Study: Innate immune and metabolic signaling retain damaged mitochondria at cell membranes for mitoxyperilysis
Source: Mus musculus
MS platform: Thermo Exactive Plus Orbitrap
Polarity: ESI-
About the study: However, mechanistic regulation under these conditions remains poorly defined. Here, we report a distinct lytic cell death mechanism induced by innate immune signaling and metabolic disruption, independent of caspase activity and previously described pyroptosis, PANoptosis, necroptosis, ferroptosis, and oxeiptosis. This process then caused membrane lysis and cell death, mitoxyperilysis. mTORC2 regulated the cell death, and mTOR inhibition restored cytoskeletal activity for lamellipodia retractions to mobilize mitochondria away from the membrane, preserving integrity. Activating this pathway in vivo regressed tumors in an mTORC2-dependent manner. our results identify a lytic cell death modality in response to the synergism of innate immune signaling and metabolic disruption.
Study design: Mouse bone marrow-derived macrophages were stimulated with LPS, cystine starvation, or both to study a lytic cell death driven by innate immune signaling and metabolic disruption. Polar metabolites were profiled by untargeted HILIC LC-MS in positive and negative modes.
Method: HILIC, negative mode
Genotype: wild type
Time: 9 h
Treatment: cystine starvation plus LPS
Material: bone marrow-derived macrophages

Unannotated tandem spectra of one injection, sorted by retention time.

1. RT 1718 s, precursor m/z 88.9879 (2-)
53.4897 <4>
54.4474 <4>
56.4039 <5>
59.0133 <100>
60.5003 <4>
60.9925 <34>
66.9359 <5>
73.4205 <4>
78.0712 <5>
85.3060 <5>
86.2461 <4>
88.9879 <31>
90.9150 <5>
100.6259 <5>
101.8505 <5>
102.3733 <5>

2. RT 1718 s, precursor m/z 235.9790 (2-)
53.9716 <1>
55.1267 <1>
59.0133 <100>
60.0167 <28>
60.1041 <1>
71.7125 <1>
89.6398 <1>
90.7485 <1>
97.7799 <1>
97.8730 <1>
100.4497 <1>
125.5219 <1>
131.9729 <2>
132.9759 <4>
133.2415 <1>
139.7700 <1>
141.8318 <1>
176.9668 <2>
191.9840 <2>
219.9452 <1>
240.6468 <1>
250.5190 <1>
251.4426 <2>

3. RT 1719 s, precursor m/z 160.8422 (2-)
160.8422 <100>
160.8927 <3>
160.9144 <1>

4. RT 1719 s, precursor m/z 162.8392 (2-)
119.0502 <1>
162.8392 <100>

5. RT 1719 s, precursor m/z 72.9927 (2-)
57.4826 <1>
58.3999 <1>
58.4810 <1>
72.9927 <100>
75.6132 <1>
84.3452 <1>

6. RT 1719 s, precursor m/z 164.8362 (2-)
118.8993 <1>
121.0294 <1>
164.8362 <100>

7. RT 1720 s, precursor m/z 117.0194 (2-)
59.0133 <3>
71.0498 <2>
73.0291 <100>
99.0088 <9>
117.0194 <27>

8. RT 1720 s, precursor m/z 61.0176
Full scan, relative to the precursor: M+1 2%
60.9881 <8>
60.9926 <4>
61.0176 <100>

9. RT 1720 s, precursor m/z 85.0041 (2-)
51.9318 <1>
56.1503 <1>
57.9928 <9>
60.1913 <1>
70.3960 <1>
70.5766 <1>
72.6141 <1>
73.2311 <1>
73.8029 <1>
75.1899 <1>
77.1121 <1>
81.9745 <1>
85.0041 <100>
86.8975 <2>
88.3332 <1>
90.9588 <2>
95.0777 <1>
95.8997 <1>

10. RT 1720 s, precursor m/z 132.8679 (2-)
52.6170 <1>
58.7752 <1>
59.0134 <1>
71.0134 <30>
72.9927 <7>
73.5981 <1>
75.0084 <2>
76.9697 <2>
80.5177 <1>
84.9324 <1>
86.9049 <1>
88.9541 <1>
89.0243 <5>
97.5900 <1>
111.9798 <1>
115.0037 <65>
118.8547 <1>
131.0509 <1>
132.8679 <100>
136.9273 <1>

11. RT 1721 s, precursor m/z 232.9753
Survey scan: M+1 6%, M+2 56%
59.0133 <100>
144.9958 <1>
188.9857 <6>

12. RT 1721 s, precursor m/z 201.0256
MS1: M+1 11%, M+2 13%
59.0133 <100>
157.0358 <9>
159.0150 <3>
201.0256 <7>
